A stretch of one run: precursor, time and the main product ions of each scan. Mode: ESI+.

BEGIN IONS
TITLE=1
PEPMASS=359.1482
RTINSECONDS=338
105.039 36
148.085 3
149.062 100
150.063 8
153.040 5
160.078 3
217.099 15
218.103 5
245.090 5
END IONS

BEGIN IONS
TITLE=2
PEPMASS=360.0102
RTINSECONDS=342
121.106 8
149.065 11
231.009 8
301.180 100
302.172 10
317.144 8
323.149 12
335.149 42
353.162 64
354.169 9
END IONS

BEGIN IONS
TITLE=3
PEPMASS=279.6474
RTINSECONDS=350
104.113 38
131.006 16
149.022 26
181.028 13
184.075 100
190.967 14
216.980 27
224.104 12
228.983 34
246.991 17
END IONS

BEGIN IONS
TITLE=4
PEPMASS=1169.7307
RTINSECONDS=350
104.114 9
257.123 7
329.185 6
363.166 6
370.201 6
483.237 7
501.241 6
520.341 6
542.320 11
1169.732 100
END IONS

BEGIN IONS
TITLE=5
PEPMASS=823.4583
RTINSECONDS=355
257.115 100
258.117 12
284.160 9
342.205 16
355.194 8
369.212 16
370.197 94
371.201 23
455.249 51
456.252 11
END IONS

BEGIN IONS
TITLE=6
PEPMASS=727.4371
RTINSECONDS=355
201.161 38
257.114 99
258.118 14
369.215 20
370.197 100
371.199 23
455.249 84
456.254 19
631.413 53
632.419 19
END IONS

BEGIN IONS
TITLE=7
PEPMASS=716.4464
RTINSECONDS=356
201.161 19
257.113 100
284.163 28
324.227 35
369.213 63
370.198 79
371.198 16
409.279 51
455.249 62
456.252 20
END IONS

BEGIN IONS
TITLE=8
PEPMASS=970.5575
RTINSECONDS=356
282.183 20
355.195 28
375.225 21
440.248 67
523.317 17
653.357 54
738.413 28
769.481 100
770.489 36
966.437 19
END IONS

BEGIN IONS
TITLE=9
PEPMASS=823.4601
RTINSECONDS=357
128.077 15
256.130 40
257.114 100
284.156 16
369.215 34
370.200 71
371.194 17
440.253 14
454.265 16
455.249 39
END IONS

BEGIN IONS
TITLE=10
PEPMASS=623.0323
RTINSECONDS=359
331.953 12
393.971 23
413.976 14
415.972 13
455.986 23
475.994 23
477.989 39
540.006 100
558.018 31
623.033 91
END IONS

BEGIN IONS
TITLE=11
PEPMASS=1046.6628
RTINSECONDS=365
184.073 27
240.132 8
285.158 8
430.266 7
439.267 9
490.300 9
544.330 12
544.363 8
752.476 9
1046.661 100
END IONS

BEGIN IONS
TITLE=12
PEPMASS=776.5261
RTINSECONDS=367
184.077 3
199.108 4
270.150 3
339.294 5
355.196 6
376.251 3
440.249 4
465.303 3
774.523 4
776.526 100
END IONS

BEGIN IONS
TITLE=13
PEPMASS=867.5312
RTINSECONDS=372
381.251 47
399.224 59
484.276 87
498.291 75
608.379 38
612.407 100
613.410 37
711.404 75
712.405 35
839.532 36
END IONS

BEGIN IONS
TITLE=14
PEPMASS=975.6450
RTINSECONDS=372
229.076 18
247.088 53
256.133 13
259.086 59
333.172 31
351.184 100
352.187 25
369.193 67
395.175 13
567.346 17
END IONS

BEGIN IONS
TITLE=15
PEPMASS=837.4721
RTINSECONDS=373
257.113 28
271.129 100
272.134 24
356.219 14
369.213 16
370.197 27
384.212 79
385.215 26
469.265 59
470.269 19
END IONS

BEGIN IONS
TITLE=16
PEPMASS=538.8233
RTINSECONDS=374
289.154 2
338.690 3
381.215 3
466.269 3
520.813 5
521.314 3
529.818 25
530.319 15
530.821 5
538.824 100
END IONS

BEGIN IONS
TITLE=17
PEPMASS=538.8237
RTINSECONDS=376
338.689 4
352.199 4
381.214 4
466.264 4
520.811 6
521.313 6
529.821 30
530.321 19
530.822 6
538.824 100
END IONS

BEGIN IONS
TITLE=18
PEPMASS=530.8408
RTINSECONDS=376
118.127 21
184.172 33
212.165 86
213.171 18
269.187 100
270.187 18
299.171 12
340.259 21
368.256 36
453.307 10
END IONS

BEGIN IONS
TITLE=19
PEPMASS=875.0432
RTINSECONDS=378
184.075 40
300.155 38
381.247 51
413.239 61
498.292 71
512.307 100
612.407 77
613.410 35
725.421 50
839.532 37
END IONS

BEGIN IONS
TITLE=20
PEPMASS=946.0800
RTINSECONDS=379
355.197 26
440.250 41
653.362 29
738.416 38
739.418 16
754.483 100
755.486 44
768.499 25
769.499 12
851.500 13
END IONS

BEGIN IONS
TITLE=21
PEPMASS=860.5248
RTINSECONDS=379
296.198 23
355.197 62
381.250 35
440.250 100
441.253 35
442.266 29
612.408 93
613.412 29
667.376 62
668.374 24
END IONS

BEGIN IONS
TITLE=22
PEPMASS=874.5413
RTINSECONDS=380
184.076 50
296.197 31
381.249 40
413.240 31
498.293 100
499.293 27
608.375 29
612.407 50
634.389 27
725.419 45
END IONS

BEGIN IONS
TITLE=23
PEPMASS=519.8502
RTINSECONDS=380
118.126 16
184.171 23
212.166 86
269.186 100
270.190 17
271.176 17
299.172 27
340.260 21
356.194 17
368.254 40
END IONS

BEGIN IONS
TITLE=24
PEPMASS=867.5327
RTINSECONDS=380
133.089 41
296.200 50
300.157 30
355.198 37
381.249 43
413.236 40
440.251 56
498.292 100
612.404 62
648.405 46
END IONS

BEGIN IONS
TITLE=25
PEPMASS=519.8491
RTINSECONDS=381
129.106 15
184.074 17
184.172 26
212.165 100
269.186 98
271.142 19
271.175 20
299.169 17
340.259 21
368.256 41
END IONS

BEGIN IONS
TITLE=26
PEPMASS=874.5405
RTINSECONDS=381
300.155 28
381.248 26
413.239 47
498.291 100
499.295 28
608.376 30
612.407 69
725.420 70
726.424 25
839.535 39
END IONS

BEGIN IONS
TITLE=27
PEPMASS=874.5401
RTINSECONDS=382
300.156 35
381.249 25
413.239 51
498.292 100
499.294 29
608.378 28
612.406 54
725.420 58
726.422 29
839.534 25
END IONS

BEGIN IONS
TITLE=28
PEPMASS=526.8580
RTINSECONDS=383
118.127 16
198.186 53
200.105 16
226.181 85
271.179 25
283.202 100
284.207 16
299.171 45
356.189 37
382.268 36
END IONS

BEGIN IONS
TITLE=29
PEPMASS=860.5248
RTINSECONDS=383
296.198 51
355.196 100
381.248 60
440.250 77
454.265 80
612.406 69
613.410 39
626.425 96
653.361 43
667.378 34
END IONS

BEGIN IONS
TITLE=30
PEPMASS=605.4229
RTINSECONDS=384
128.076 2
215.176 6
256.131 16
257.130 2
324.232 2
369.214 8
370.217 2
403.267 1
482.300 2
605.423 100
END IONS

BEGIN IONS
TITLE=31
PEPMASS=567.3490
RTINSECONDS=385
101.076 14
128.074 12
214.157 6
228.135 4
242.152 6
256.129 100
257.133 13
297.242 3
369.213 21
370.215 5
END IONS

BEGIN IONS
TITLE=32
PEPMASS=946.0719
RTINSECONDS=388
282.182 11
355.198 23
395.265 11
440.251 34
653.361 24
738.418 24
768.498 30
769.485 100
770.487 40
837.484 24
END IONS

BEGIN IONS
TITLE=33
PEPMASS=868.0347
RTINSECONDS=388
355.197 73
381.247 56
440.247 100
441.249 36
454.263 60
612.406 35
626.425 99
627.422 35
667.376 64
668.381 27
END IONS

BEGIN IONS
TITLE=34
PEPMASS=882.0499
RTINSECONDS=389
300.155 35
381.249 27
413.239 62
498.291 32
512.307 100
513.310 29
608.378 30
612.408 49
739.435 40
839.532 29
END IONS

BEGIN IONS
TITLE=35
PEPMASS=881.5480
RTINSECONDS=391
300.154 47
381.247 39
413.239 78
498.292 55
512.306 100
608.381 26
612.406 52
626.423 30
739.435 38
839.534 25
END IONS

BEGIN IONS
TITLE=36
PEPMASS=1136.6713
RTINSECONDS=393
355.196 43
440.250 100
441.256 23
568.312 15
653.360 58
654.366 22
738.414 81
739.417 33
851.502 19
1136.672 12
END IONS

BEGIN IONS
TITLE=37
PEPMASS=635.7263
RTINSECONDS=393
169.135 19
197.130 22
199.109 51
270.145 100
282.182 61
299.171 33
355.198 82
356.201 22
395.263 20
440.251 35
END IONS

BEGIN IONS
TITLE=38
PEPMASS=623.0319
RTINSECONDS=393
393.970 22
413.975 12
415.972 13
455.987 18
475.994 22
477.989 38
540.005 100
541.009 13
558.016 32
623.032 94
END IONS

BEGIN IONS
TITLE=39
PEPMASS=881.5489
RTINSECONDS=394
296.196 25
300.155 32
413.237 64
498.294 27
512.307 100
513.312 23
612.408 62
622.392 23
725.418 38
853.545 26
END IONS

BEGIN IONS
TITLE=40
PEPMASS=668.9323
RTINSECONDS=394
212.166 47
269.186 91
299.171 31
340.259 38
356.192 21
368.253 100
369.257 21
453.306 59
469.275 21
597.332 17
END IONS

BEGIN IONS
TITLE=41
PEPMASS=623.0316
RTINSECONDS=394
393.970 22
413.975 13
415.971 16
455.986 18
475.994 22
477.989 40
540.006 93
541.008 12
558.015 30
623.032 100
END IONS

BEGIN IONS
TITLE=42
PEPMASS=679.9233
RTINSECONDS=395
118.127 24
212.166 44
269.186 81
270.189 20
340.260 26
368.254 100
369.257 24
453.307 54
454.306 15
608.373 23
END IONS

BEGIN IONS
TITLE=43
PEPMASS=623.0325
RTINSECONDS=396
393.971 23
413.978 17
415.974 15
455.987 19
475.995 22
477.990 37
540.006 100
541.010 13
558.017 32
623.031 91
END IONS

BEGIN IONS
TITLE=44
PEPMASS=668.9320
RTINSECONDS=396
212.167 39
269.187 84
299.171 27
340.261 42
356.193 21
368.254 100
369.258 18
453.304 53
454.308 17
469.274 26
END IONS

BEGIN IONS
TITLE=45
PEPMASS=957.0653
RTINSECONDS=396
355.197 41
440.250 52
653.364 50
738.416 47
768.497 38
769.486 60
770.489 24
790.479 100
791.471 75
792.475 26
END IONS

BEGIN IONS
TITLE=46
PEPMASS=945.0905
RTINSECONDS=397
355.197 15
440.250 24
653.361 19
738.415 27
739.417 13
768.499 100
769.500 51
770.501 13
851.500 9
922.539 9
END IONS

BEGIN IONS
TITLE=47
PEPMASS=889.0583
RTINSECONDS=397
300.155 27
381.251 20
413.238 47
512.308 100
513.310 28
523.325 14
608.378 19
626.424 42
739.437 30
853.551 19
END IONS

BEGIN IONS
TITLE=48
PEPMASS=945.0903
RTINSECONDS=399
282.182 17
355.197 24
395.263 13
440.251 43
653.362 23
738.414 39
739.424 15
768.500 100
769.490 89
770.492 35
END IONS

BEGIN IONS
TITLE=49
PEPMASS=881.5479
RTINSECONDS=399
300.154 31
381.250 27
413.239 42
498.293 100
499.295 29
612.409 67
613.410 22
622.388 25
725.421 58
853.554 27
END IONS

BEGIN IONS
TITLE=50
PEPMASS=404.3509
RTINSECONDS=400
131.054 16
136.065 24
137.062 11
145.070 18
149.063 100
151.078 38
159.083 16
163.078 41
177.096 17
404.350 23
END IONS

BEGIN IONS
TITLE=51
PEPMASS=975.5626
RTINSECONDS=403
355.196 11
440.249 13
738.416 19
769.483 14
791.464 52
792.468 21
972.058 12
972.558 20
973.056 13
975.564 100
END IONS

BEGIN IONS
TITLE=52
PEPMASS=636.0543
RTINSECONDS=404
197.131 32
199.110 66
270.145 100
271.147 17
282.182 77
283.184 21
299.171 40
355.198 83
384.220 24
440.249 36
END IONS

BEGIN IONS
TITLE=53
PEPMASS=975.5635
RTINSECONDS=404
440.250 57
653.364 39
738.415 35
739.420 20
769.484 27
791.467 100
792.464 35
804.511 21
805.486 26
975.569 62
END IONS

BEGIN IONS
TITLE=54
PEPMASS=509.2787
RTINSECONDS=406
104.113 5
184.081 3
185.082 1
207.101 3
229.080 1
376.187 1
397.148 2
453.217 15
454.220 3
509.278 100
END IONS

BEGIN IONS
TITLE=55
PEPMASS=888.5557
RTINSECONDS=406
300.156 38
381.248 29
413.238 56
498.291 24
512.307 100
513.310 24
612.408 48
622.389 25
739.436 38
853.554 21
END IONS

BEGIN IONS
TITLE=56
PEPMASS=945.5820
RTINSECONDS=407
355.198 16
440.249 27
653.364 23
738.415 25
739.417 13
769.484 100
770.488 45
771.486 11
851.498 10
922.538 10
END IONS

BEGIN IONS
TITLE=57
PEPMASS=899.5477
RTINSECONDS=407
296.197 17
300.155 35
413.240 62
414.244 17
512.308 100
513.314 24
634.388 40
739.437 37
875.538 23
876.540 14
END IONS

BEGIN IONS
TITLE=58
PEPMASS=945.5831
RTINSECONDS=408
282.181 14
355.198 18
395.264 12
440.250 34
653.364 24
738.415 31
739.417 12
769.482 100
770.486 47
771.488 10
END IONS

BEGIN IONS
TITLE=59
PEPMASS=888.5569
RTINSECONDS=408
296.198 20
300.154 34
381.251 23
413.239 44
512.308 100
513.311 27
612.409 43
613.414 18
739.436 37
853.557 17
END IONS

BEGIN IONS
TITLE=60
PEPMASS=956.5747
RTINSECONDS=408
355.198 34
440.249 49
653.362 34
738.415 53
739.421 19
769.488 57
770.479 28
791.465 100
792.467 42
793.472 17
END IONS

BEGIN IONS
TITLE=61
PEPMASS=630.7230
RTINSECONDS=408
197.130 32
199.108 54
242.152 23
270.145 100
271.147 21
282.183 77
299.169 27
355.197 87
395.265 21
440.256 18
END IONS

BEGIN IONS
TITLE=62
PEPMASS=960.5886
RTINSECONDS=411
355.201 33
440.250 51
454.265 33
653.357 29
738.419 30
752.423 24
769.482 100
770.491 52
783.500 49
791.465 27
END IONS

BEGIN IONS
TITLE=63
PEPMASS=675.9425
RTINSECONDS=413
184.074 14
212.166 26
283.204 100
284.203 15
299.172 22
356.190 14
382.269 60
383.272 14
467.323 39
469.278 12
END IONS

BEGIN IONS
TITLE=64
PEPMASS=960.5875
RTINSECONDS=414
282.182 21
355.198 47
440.246 64
441.251 27
653.362 33
738.416 44
739.415 17
769.483 46
783.499 100
784.502 49
END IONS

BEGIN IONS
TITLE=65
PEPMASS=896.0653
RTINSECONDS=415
300.155 30
381.248 16
413.238 39
414.239 15
512.307 100
513.308 33
626.425 32
739.439 33
740.430 14
867.561 14
END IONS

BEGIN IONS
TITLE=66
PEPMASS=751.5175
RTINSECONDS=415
133.091 1
177.111 1
184.077 2
227.140 1
399.191 1
433.259 1
448.243 1
475.276 1
549.342 1
751.517 100
END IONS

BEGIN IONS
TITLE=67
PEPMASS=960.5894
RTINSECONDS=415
282.180 27
355.197 54
395.268 41
440.252 78
653.365 55
738.418 63
769.484 100
770.489 49
783.498 57
784.496 34
END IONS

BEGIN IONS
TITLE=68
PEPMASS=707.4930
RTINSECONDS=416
135.092 1
173.124 1
184.074 3
187.150 1
261.146 1
333.166 1
377.262 1
437.192 1
504.311 1
707.493 100
END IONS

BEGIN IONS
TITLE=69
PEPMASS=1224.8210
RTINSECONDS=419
368.252 41
453.306 86
567.352 46
666.420 80
667.422 28
751.471 100
752.473 49
808.495 43
921.583 54
922.582 28
END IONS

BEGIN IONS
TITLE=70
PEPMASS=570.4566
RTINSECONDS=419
133.091 100
177.114 51
195.125 6
221.141 13
239.151 5
283.177 6
284.182 5
327.203 9
371.227 36
372.226 15
END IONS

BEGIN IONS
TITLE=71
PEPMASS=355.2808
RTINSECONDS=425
148.089 4
231.153 4
236.237 4
282.310 5
294.323 4
303.178 11
335.202 4
336.363 9
339.389 6
355.281 100
END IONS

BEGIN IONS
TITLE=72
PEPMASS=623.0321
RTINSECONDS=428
331.954 13
393.969 23
413.977 16
415.972 17
455.987 21
475.993 26
477.989 43
540.006 100
558.015 36
623.032 100
END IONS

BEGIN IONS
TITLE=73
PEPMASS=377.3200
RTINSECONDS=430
107.090 7
142.082 6
149.136 13
157.104 100
158.109 11
159.120 55
171.118 9
183.119 5
197.135 8
377.320 53
END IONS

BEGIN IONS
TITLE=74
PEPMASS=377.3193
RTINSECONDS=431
141.072 6
157.104 100
158.104 7
159.118 56
161.137 6
171.115 10
197.133 8
223.147 6
251.180 8
377.316 51
END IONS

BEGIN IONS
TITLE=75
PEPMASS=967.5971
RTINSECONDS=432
355.201 27
395.268 14
468.281 18
510.326 14
681.400 25
766.448 40
767.445 17
769.484 100
770.482 45
879.527 12
END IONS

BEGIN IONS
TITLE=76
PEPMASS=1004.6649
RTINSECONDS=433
368.261 1
547.264 1
637.419 1
758.515 7
759.522 3
760.517 1
818.548 1
944.652 1
945.661 1
1004.665 100
END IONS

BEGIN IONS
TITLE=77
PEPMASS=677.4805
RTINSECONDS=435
133.088 1
177.125 2
180.115 1
184.077 4
221.120 1
222.122 1
333.243 1
347.185 1
351.247 2
677.481 100
END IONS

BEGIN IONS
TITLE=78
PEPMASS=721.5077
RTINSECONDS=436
184.075 13
184.166 5
211.057 6
221.114 5
333.206 5
351.179 5
489.284 5
631.369 9
632.386 10
721.506 100
END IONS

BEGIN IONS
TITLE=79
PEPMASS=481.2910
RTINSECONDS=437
355.223 57
356.226 17
481.290 100
END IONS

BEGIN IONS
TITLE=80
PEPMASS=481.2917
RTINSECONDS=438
133.107 3
155.135 2
299.059 3
355.223 69
356.226 14
357.230 4
467.993 2
481.290 100
END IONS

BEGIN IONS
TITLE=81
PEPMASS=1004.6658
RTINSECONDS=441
135.118 2
293.211 1
369.255 1
389.213 1
758.519 11
759.506 3
760.516 1
945.647 2
1002.638 1
1004.665 100
END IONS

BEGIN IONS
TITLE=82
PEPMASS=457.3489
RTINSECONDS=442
119.088 1
147.122 1
165.096 1
177.095 1
189.163 1
261.130 2
421.350 1
439.360 1
455.352 1
457.349 100
END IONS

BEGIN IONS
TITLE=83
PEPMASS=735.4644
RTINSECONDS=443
263.126 33
423.236 26
447.235 100
448.238 25
461.250 41
463.263 25
487.265 31
575.351 51
607.342 32
735.461 23
END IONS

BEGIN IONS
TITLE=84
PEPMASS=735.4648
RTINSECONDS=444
207.100 53
379.277 63
407.240 62
423.234 71
447.237 100
487.270 86
557.346 72
573.340 50
575.347 51
647.379 68
END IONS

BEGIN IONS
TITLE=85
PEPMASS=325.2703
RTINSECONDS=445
108.098 24
165.085 32
181.122 100
182.125 23
191.173 29
201.080 25
265.124 23
323.189 25
323.357 30
325.268 90
END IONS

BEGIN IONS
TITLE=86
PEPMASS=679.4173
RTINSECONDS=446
184.076 35
185.079 2
323.178 2
324.191 1
679.418 100
END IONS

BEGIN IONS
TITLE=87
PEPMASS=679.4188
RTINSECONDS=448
184.076 100
185.081 6
679.419 86
END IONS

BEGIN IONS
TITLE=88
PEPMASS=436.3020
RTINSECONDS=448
135.121 18
136.121 8
184.072 9
203.177 8
213.057 7
259.242 14
296.186 11
324.178 39
325.184 10
436.301 100
END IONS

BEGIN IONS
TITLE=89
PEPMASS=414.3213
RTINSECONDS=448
100.046 11
102.060 30
105.083 6
154.054 9
162.076 9
172.062 100
173.071 7
190.073 15
214.181 15
414.326 21
END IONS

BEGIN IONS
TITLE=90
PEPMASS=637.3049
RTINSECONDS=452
147.120 17
337.024 46
393.085 50
469.114 14
525.180 44
526.183 14
581.241 100
582.243 42
583.247 8
637.308 24
END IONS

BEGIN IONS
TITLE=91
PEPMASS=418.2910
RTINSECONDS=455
136.067 4
141.103 4
184.075 6
184.882 4
304.144 4
306.165 10
307.176 5
333.338 4
416.279 4
418.293 100
END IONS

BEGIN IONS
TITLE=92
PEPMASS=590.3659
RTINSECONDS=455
234.149 14
262.145 18
280.153 24
461.231 14
505.227 22
530.349 50
533.255 100
534.260 24
564.234 21
590.370 49
END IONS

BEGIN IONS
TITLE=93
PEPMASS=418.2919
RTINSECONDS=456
107.053 3
135.078 3
144.059 4
151.114 3
306.170 21
307.166 4
317.121 3
336.217 3
362.226 6
418.291 100
END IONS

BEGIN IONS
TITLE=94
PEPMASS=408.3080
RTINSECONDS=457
150.094 23
173.100 29
178.126 32
192.137 13
206.150 29
248.161 22
250.176 100
251.184 23
266.171 28
268.172 16
END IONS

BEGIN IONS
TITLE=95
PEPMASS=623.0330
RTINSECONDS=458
331.953 12
393.970 27
413.975 16
415.974 13
455.989 23
475.993 27
477.988 41
540.006 100
558.017 35
623.032 92
END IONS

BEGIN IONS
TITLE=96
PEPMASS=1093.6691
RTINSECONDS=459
333.204 12
571.345 7
683.374 9
749.439 9
933.559 18
934.559 9
947.571 12
1005.571 7
1091.660 7
1093.668 100
END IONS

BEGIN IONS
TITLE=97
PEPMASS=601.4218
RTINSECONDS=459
117.097 59
175.138 47
233.176 34
313.203 43
389.255 73
447.291 100
505.333 64
521.386 56
543.380 70
563.359 33
END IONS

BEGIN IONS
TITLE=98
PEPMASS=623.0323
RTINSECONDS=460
393.970 20
413.975 11
415.971 12
455.987 17
475.994 17
477.989 36
540.005 85
541.009 11
558.017 29
623.031 100
END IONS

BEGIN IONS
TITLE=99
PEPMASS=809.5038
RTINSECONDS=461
184.076 73
269.136 13
377.225 14
395.240 16
455.262 43
456.259 10
563.356 32
564.354 11
641.383 19
809.505 100
END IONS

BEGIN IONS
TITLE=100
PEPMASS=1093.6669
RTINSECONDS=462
333.202 12
587.358 11
611.357 11
627.348 14
787.454 11
933.555 33
934.582 14
947.569 16
1091.670 15
1093.665 100
END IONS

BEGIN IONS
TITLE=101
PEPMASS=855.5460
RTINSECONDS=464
184.075 11
209.119 10
395.244 26
445.290 12
483.290 40
484.303 12
581.366 16
582.369 12
669.437 9
855.547 100
END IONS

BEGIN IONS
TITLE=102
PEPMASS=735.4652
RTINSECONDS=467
223.132 31
251.126 30
269.188 22
303.155 21
423.234 20
463.259 26
475.266 100
476.268 28
545.344 24
563.355 48
END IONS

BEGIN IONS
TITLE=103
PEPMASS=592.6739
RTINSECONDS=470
205.144 2
235.132 5
263.131 3
281.136 3
286.150 3
313.185 2
350.165 4
363.265 3
590.676 2
592.674 100
END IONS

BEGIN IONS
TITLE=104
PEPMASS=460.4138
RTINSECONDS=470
137.063 15
145.069 13
149.063 100
150.067 17
151.080 79
159.083 14
163.078 50
177.095 26
443.389 15
460.411 46
END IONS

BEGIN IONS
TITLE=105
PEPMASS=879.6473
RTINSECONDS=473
184.077 11
377.319 5
449.303 15
450.304 6
451.316 100
452.319 28
453.327 4
469.327 6
END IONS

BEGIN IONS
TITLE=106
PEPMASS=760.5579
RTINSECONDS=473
138.095 96
257.227 53
272.260 100
273.219 38
274.253 38
275.237 39
278.249 39
290.247 73
292.261 38
308.257 38
END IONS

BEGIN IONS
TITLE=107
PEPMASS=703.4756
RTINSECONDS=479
211.057 39
223.130 40
335.217 55
391.248 41
463.265 61
502.367 43
527.298 63
597.375 58
615.385 100
616.388 41
END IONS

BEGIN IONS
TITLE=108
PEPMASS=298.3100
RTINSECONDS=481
95.057 4
101.070 4
110.101 3
116.110 4
117.118 3
135.120 4
149.138 5
158.163 5
255.287 5
298.309 100
END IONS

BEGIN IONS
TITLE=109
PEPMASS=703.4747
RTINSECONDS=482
263.128 32
335.149 36
335.220 42
391.244 29
407.241 31
463.264 51
487.266 100
557.338 29
575.352 81
615.380 35
END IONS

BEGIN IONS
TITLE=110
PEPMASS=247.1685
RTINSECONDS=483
107.065 8
113.054 7
124.067 13
124.092 100
125.094 15
148.091 66
149.092 7
165.110 9
190.119 6
231.141 5
END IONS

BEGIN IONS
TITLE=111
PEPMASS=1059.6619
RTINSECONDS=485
147.118 35
333.195 27
473.242 29
531.327 27
629.374 43
843.555 29
971.565 33
973.593 100
974.596 42
1059.660 54
END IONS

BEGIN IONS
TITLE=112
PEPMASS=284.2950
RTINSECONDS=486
105.073 3
124.123 2
156.996 2
159.116 2
199.150 2
213.166 4
225.163 2
264.270 3
282.282 11
284.294 100
END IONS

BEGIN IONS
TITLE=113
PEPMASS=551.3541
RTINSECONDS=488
139.078 30
167.073 46
185.082 100
298.344 10
379.211 25
437.213 9
439.228 15
491.333 20
549.337 17
551.352 77
END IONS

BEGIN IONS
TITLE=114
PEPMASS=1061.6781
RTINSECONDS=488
333.203 15
629.364 13
699.440 17
813.479 13
843.559 15
901.566 13
973.591 61
974.591 43
975.592 11
1061.677 100
END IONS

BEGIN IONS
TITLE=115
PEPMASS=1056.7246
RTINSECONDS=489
111.085 36
121.105 33
137.100 42
145.104 38
243.211 36
259.205 39
275.199 40
755.469 35
813.477 36
973.586 100
END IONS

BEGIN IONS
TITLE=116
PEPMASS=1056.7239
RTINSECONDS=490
109.104 64
119.089 59
121.105 70
135.119 65
161.137 52
275.201 91
277.216 74
571.353 53
755.468 68
973.595 100
END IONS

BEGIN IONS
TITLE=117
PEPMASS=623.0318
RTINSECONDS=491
331.954 14
393.972 24
413.976 14
415.973 13
455.987 21
475.992 24
477.989 43
540.006 100
558.016 35
623.031 98
END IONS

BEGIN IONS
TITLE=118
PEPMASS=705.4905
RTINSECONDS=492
139.040 22
211.059 39
223.132 57
267.120 27
295.153 25
335.217 30
463.264 62
487.261 39
617.404 100
618.405 36
END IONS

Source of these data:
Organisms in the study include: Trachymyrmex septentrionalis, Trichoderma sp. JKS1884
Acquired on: maXis
Extract: dichloromethane:methanol 2:1
Time: day 4
Material: ants
Treatment: PBS control
Dataset: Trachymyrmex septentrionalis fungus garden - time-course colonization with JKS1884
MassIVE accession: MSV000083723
